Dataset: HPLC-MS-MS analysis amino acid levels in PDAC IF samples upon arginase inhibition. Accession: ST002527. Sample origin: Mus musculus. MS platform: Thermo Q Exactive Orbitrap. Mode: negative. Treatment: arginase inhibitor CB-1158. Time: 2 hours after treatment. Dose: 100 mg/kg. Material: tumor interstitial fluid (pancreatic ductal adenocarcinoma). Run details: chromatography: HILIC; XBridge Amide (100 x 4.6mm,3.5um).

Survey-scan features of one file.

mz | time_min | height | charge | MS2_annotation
60.017 | 10.15 | 3.6e6 | - |
116.973 | 10.15 | 2.9e6 | - |
89.025 | 10.20 | 1.9e7 | - |
60.017 | 10.20 | 3.3e6 | - |
119.017 | 10.22 | 3.6e6 | 1 |
179.038 | 10.22 | 3.1e6 | 1 |
221.031 | 10.22 | 1.1e6 | - |
60.017 | 10.25 | 3.6e6 | - |
61.018 | 10.25 | 2.1e6 | - |
88.041 | 10.25 | 2.0e6 | - |
89.025 | 10.27 | 2.1e7 | - |
155.002 | 10.27 | 2.1e6 | - |
61.988 | 10.27 | 1.3e6 | - |
119.035 | 10.30 | 3.7e6 | - |
101.024 | 10.30 | 9.8e5 | - |
88.041 | 10.32 | 2.1e6 | - |
61.988 | 10.32 | 1.7e6 | - |
119.035 | 10.42 | 3.5e6 | - |
112.052 | 10.42 | 1.2e6 | - |
89.025 | 10.44 | 2.2e7 | 1 |
65.014 | 10.44 | 1.8e6 | - |
101.024 | 10.44 | 9.7e5 | - |
140.012 | 10.49 | 4.8e6 | - |
133.014 | 10.49 | 4.1e6 | - |
155.002 | 10.49 | 2.3e6 | - |
128.035 | 10.49 | 1.4e6 | - | C5H6NO3-
89.025 | 10.54 | 2.3e7 | - |
96.970 | 10.54 | 2.5e6 | - |
88.041 | 10.57 | 2.1e6 | 1 |
60.017 | 10.59 | 2.4e6 | - |
89.025 | 10.62 | 2.1e7 | 1 |
142.020 | 10.64 | 2.2e6 | - |
305.023 | 10.64 | 1.1e6 | - |
89.025 | 10.67 | 2.3e7 | 1 |
96.970 | 10.67 | 2.7e6 | - |
101.024 | 10.67 | 9.9e5 | - |
61.018 | 10.69 | 1.8e6 | - |
88.041 | 10.77 | 2.0e6 | - |
65.014 | 10.77 | 1.8e6 | - |
60.017 | 10.82 | 2.5e6 | - |
